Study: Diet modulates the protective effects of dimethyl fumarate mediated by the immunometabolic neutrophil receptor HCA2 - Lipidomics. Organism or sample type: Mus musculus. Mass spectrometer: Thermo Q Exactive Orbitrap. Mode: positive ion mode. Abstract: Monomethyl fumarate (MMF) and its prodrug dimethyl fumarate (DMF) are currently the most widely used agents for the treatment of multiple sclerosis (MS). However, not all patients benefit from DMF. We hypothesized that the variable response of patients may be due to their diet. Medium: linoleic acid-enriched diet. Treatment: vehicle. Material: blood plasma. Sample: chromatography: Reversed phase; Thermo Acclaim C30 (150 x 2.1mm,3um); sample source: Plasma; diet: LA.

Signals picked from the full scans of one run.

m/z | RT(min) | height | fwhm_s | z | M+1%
1481.154 | 13.97 | 5.9e5 | 13 | 1 | 80
691.530 | 13.97 | 2.3e5 | 11 | - | -
662.573 | 14.01 | 3.0e6 | 13 | 1 | 51
780.592 | 14.01 | 2.5e6 | 13 | 1 | 50
874.669 | 14.01 | 1.9e6 | 23 | 1 | 62
776.618 | 14.01 | 1.9e6 | 20 | 1 | 52
627.536 | 14.01 | 1.4e6 | 13 | 1 | 38
829.681 | 14.01 | 1.3e6 | 17 | 1 | 55
1010.723 | 14.01 | 1.1e6 | 13 | 1 | 71
805.681 | 14.01 | 8.7e5 | 17 | 1 | 54
645.546 | 14.01 | 8.0e5 | 13 | 1 | 48
683.502 | 14.01 | 8.0e5 | 13 | 1 | 50
830.607 | 14.01 | 7.6e5 | 13 | 1 | 56
591.572 | 14.01 | 6.9e5 | 17 | 1 | 43
693.544 | 14.01 | 6.8e5 | 17 | 1 | 42
896.651 | 14.01 | 4.6e5 | 20 | 1 | 51
1502.936 | 14.01 | 4.5e5 | 13 | 1 | 63
1455.138 | 14.01 | 4.2e5 | 19 | 1 | 103
824.555 | 14.01 | 3.7e5 | 13 | 1 | 47
339.289 | 14.01 | 3.0e5 | 13 | - | -
1524.915 | 14.01 | 2.8e5 | 11 | 1 | 91
824.653 | 14.06 | 5.9e6 | 19 | 1 | 52
802.572 | 14.06 | 4.8e5 | 24 | 1 | 53
1519.963 | 14.06 | 3.8e5 | 13 | 1 | 82
1267.827 | 14.06 | 3.1e5 | 26 | 1 | 90
754.576 | 14.09 | 2.3e6 | 14 | 1 | 48
656.620 | 14.09 | 1.5e6 | 14 | 1 | 40
819.679 | 14.09 | 6.2e5 | 12 | - | -
638.609 | 14.09 | 4.5e5 | 17 | 1 | 42
776.562 | 14.09 | 4.2e5 | 14 | 1 | 51
798.541 | 14.09 | 4.1e5 | 14 | 1 | 38
1469.152 | 14.09 | 3.5e5 | 14 | 1 | 81
773.655 | 14.15 | 7.5e6 | 26 | 1 | 52
798.639 | 14.15 | 6.4e6 | 19 | 1 | 39
864.647 | 14.15 | 3.7e6 | 16 | 1 | 48
795.637 | 14.15 | 1.9e6 | 24 | 1 | 47
772.622 | 14.15 | 1.8e6 | 42 | 1 | 34
820.620 | 14.15 | 1.2e6 | 17 | 1 | 35
835.666 | 14.15 | 1.0e6 | 33 | - | -
506.530 | 14.15 | 8.0e5 | 12 | 1 | 28
886.631 | 14.15 | 5.8e5 | 16 | 1 | 61
794.605 | 14.15 | 3.7e5 | 47 | - | -
809.679 | 14.15 | 2.5e5 | 17 | 1 | 64
1066.594 | 14.15 | 2.1e5 | 24 | 1 | 70
824.615 | 14.21 | 1.3e7 | 16 | 1 | 50
862.630 | 14.21 | 7.3e6 | 16 | 1 | 56
804.592 | 14.21 | 3.7e6 | 16 | 1 | 50
892.602 | 14.21 | 3.5e6 | 18 | 1 | 51
930.618 | 14.21 | 1.9e6 | 16 | 1 | 56
826.572 | 14.21 | 8.4e5 | 26 | 1 | 52
960.590 | 14.21 | 7.3e5 | 21 | 1 | 57
1028.577 | 14.21 | 5.5e5 | 18 | 1 | 50
848.556 | 14.21 | 4.4e5 | 13 | 1 | 62
998.606 | 14.21 | 3.9e5 | 18 | 1 | 69
909.592 | 14.21 | 3.6e5 | 18 | 1 | 59
878.660 | 14.21 | 3.4e5 | 19 | 1 | 53
1096.564 | 14.21 | 3.3e5 | 24 | 1 | 55
882.572 | 14.21 | 2.8e5 | 24 | 1 | 50
890.657 | 14.21 | 2.5e5 | 17 | - | -
916.542 | 14.21 | 2.3e5 | 10 | 1 | 50
861.683 | 14.21 | 2.3e5 | 14 | - | -
847.667 | 14.21 | 2.1e5 | 10 | - | -
848.652 | 14.25 | 9.1e6 | 22 | 1 | 56
866.663 | 14.25 | 4.7e6 | 21 | 1 | 52
870.635 | 14.25 | 1.9e6 | 16 | 1 | 56
888.646 | 14.25 | 8.0e5 | 16 | - | -
825.687 | 14.25 | 6.7e5 | 19 | 1 | 66
1171.782 | 14.25 | 3.0e5 | 10 | - | -
938.623 | 14.25 | 2.3e5 | 15 | 1 | 60
818.647 | 14.30 | 3.4e6 | 12 | 1 | 48
705.565 | 14.30 | 1.9e6 | 10 | 1 | 39
703.549 | 14.30 | 4.6e5 | 34 | - | -
700.609 | 14.30 | 4.2e5 | 12 | 1 | 45
844.619 | 14.30 | 3.9e5 | 31 | 1 | 53
968.711 | 14.30 | 3.7e5 | 12 | 1 | 64
857.638 | 14.30 | 2.5e5 | 15 | 1 | 64
828.693 | 14.32 | 4.1e6 | 12 | 1 | 51
666.640 | 14.32 | 3.9e6 | 12 | 1 | 43
778.656 | 14.32 | 1.1e6 | 15 | 1 | 50
648.629 | 14.32 | 7.6e5 | 12 | 1 | 45
796.669 | 14.32 | 7.2e5 | 15 | 1 | 53
1181.826 | 14.32 | 6.9e5 | 12 | 1 | 70
1203.807 | 14.32 | 6.0e5 | 22 | 1 | 63
616.603 | 14.32 | 5.2e5 | 12 | 1 | 43
918.662 | 14.32 | 2.9e5 | 12 | 1 | 71
900.685 | 14.32 | 2.4e5 | 19 | - | -
874.266 | 14.32 | 2.1e5 | 10 | 1 | 71
768.627 | 14.32 | 2.1e5 | 28 | 1 | 68
936.705 | 14.37 | 1.3e6 | 16 | 1 | 68
641.587 | 14.37 | 1.2e6 | 22 | 1 | 44
801.654 | 14.37 | 4.4e5 | 7 | - | -
1198.854 | 14.37 | 2.8e5 | 9 | 1 | 69
569.433 | 14.41 | 8.5e6 | 15 | 1 | 38
531.477 | 14.41 | 7.4e6 | 15 | 1 | 39
1078.974 | 14.41 | 7.4e6 | 12 | 1 | 85
1083.930 | 14.41 | 4.0e6 | 12 | 1 | 81
782.606 | 14.41 | 3.5e6 | 15 | 1 | 54
822.636 | 14.41 | 3.3e6 | 19 | 1 | 53
492.441 | 14.41 | 8.2e5 | 15 | 1 | 34
535.472 | 14.41 | 7.9e5 | 15 | - | -
832.621 | 14.41 | 4.9e5 | 12 | - | -
1099.902 | 14.41 | 4.5e5 | 13 | 1 | 61
576.535 | 14.41 | 4.3e5 | 16 | - | -
591.495 | 14.46 | 6.2e6 | 15 | 1 | 40
548.548 | 14.46 | 1.7e6 | 15 | 1 | 31
1121.965 | 14.46 | 1.1e6 | 12 | 1 | 64
778.572 | 14.46 | 7.9e5 | 15 | 1 | 39
479.410 | 14.46 | 6.0e5 | 15 | - | -
685.551 | 14.46 | 5.2e5 | 110 | 1 | 53
548.539 | 14.46 | 5.2e5 | 15 | - | -
800.553 | 14.46 | 4.7e5 | 13 | - | -
664.456 | 14.46 | 4.6e5 | 25 | 1 | 31
429.372 | 14.46 | 3.8e5 | 18 | - | -
704.556 | 14.46 | 3.6e5 | 28 | - | -
690.507 | 14.46 | 3.1e5 | 64 | 1 | 51
712.488 | 14.46 | 2.5e5 | 41 | - | -
986.720 | 14.52 | 1.2e7 | 16 | 1 | 66
756.590 | 14.52 | 3.5e6 | 13 | 1 | 51
821.650 | 14.52 | 3.3e6 | 22 | - | -
802.675 | 14.52 | 3.2e6 | 13 | 1 | 46
1147.982 | 14.52 | 2.9e6 | 13 | 1 | 77
640.622 | 14.52 | 2.7e6 | 16 | 1 | 40
792.631 | 14.52 | 1.8e6 | 18 | 1 | 50
1008.702 | 14.52 | 1.1e6 | 13 | 1 | 65
615.570 | 14.52 | 9.8e5 | 13 | 1 | 38
752.639 | 14.52 | 9.6e5 | 21 | 1 | 43
770.647 | 14.52 | 7.1e5 | 36 | 1 | 52
622.612 | 14.52 | 7.1e5 | 13 | - | -
1030.685 | 14.52 | 4.8e5 | 13 | 1 | 76
798.600 | 14.52 | 3.6e5 | 13 | - | -
890.640 | 14.52 | 3.4e5 | 18 | - | -
590.586 | 14.52 | 2.7e5 | 13 | 1 | 53
768.556 | 14.52 | 2.6e5 | 13 | - | -
612.556 | 14.57 | 1.2e7 | 13 | 1 | 42
730.574 | 14.57 | 8.8e6 | 13 | 1 | 43
748.621 | 14.57 | 6.5e6 | 31 | 1 | 48
1212.034 | 14.57 | 6.1e6 | 10 | 1 | 79
667.526 | 14.57 | 2.9e6 | 13 | 1 | 55
752.556 | 14.57 | 1.5e6 | 16 | 1 | 46
313.273 | 14.57 | 1.5e6 | 13 | - | -
659.500 | 14.57 | 1.4e6 | 12 | - | -
662.571 | 14.57 | 1.2e6 | 18 | 1 | 45
774.540 | 14.57 | 9.6e5 | 16 | 1 | 40
685.498 | 14.57 | 8.3e5 | 13 | - | -
1186.018 | 14.57 | 8.2e5 | 13 | 1 | 87
575.501 | 14.57 | 7.5e5 | 15 | - | -
589.555 | 14.57 | 6.2e5 | 13 | 1 | 48
627.534 | 14.57 | 5.2e5 | 16 | - | -
842.524 | 14.57 | 3.5e5 | 13 | - | -
910.513 | 14.57 | 3.1e5 | 13 | - | -
864.605 | 14.57 | 2.7e5 | 18 | 1 | 64
1025.615 | 14.57 | 2.3e5 | 25 | - | -
806.605 | 14.62 | 6.4e6 | 12 | 1 | 54
339.289 | 14.62 | 3.9e6 | 16 | 1 | 22
1264.064 | 14.62 | 2.0e6 | 12 | - | -
1164.978 | 14.62 | 1.4e6 | 12 | - | -
828.587 | 14.62 | 1.2e6 | 12 | - | -
972.733 | 14.62 | 9.7e5 | 23 | 1 | 50
665.585 | 14.62 | 9.2e5 | 12 | 1 | 61
621.545 | 14.62 | 8.6e5 | 12 | - | -
711.514 | 14.62 | 7.6e5 | 12 | - | -
994.714 | 14.62 | 7.2e5 | 9 | - | -
850.666 | 14.67 | 1.0e7 | 23 | 1 | 55
656.581 | 14.67 | 2.8e6 | 16 | 1 | 44
854.661 | 14.67 | 1.2e6 | 23 | 1 | 59
702.495 | 14.67 | 7.3e5 | 9 | - | -
1457.206 | 14.72 | 7.7e6 | 9 | - | -
846.632 | 14.72 | 5.9e6 | 13 | 1 | 61
828.645 | 14.72 | 5.8e6 | 36 | 1 | 51
796.618 | 14.72 | 3.7e6 | 19 | 1 | 43
971.640 | 14.72 | 2.3e6 | 27 | 1 | 59
872.649 | 14.72 | 1.7e6 | 16 | 1 | 53
1039.628 | 14.72 | 1.6e6 | 24 | - | -
770.603 | 14.72 | 9.7e5 | 38 | - | -
920.642 | 14.72 | 9.1e5 | 30 | 1 | 68
916.677 | 14.72 | 7.5e5 | 13 | - | -
1446.181 | 14.78 | 9.6e6 | 13 | - | -
1683.338 | 14.78 | 5.6e6 | 11 | - | -
780.589 | 14.78 | 5.6e6 | 17 | 1 | 54
1275.998 | 14.78 | 5.2e6 | 14 | 2 | 157
851.636 | 14.78 | 4.9e6 | 21 | 1 | 57
1716.328 | 14.78 | 4.9e6 | 14 | 1 | 135
1448.188 | 14.78 | 4.4e6 | 11 | - | -
1637.336 | 14.78 | 4.3e6 | 11 | - | -
1231.515 | 14.78 | 3.3e6 | 14 | - | -
836.164 | 14.78 | 2.3e6 | 18 | - | -
776.593 | 14.78 | 2.1e6 | 18 | 1 | 71
862.627 | 14.78 | 2.0e6 | 24 | 1 | 50
1310.995 | 14.78 | 1.7e6 | 14 | 1 | 35
1309.990 | 14.78 | 1.2e6 | 18 | - | -
1344.987 | 14.78 | 9.8e5 | 14 | - | -
1271.486 | 14.78 | 9.6e5 | 18 | 2 | 138
1600.275 | 14.78 | 8.6e5 | 21 | - | -
1675.299 | 14.78 | 8.4e5 | 14 | - | -
1284.492 | 14.78 | 6.7e5 | 21 | 1 | 117
897.634 | 14.78 | 6.4e5 | 14 | - | -
962.719 | 14.83 | 7.3e6 | 20 | 1 | 66
467.408 | 14.83 | 5.3e6 | 11 | 1 | 22
2298.596 | 14.83 | 2.9e6 | 11 | - | -
876.681 | 14.83 | 2.9e6 | 21 | 1 | 52
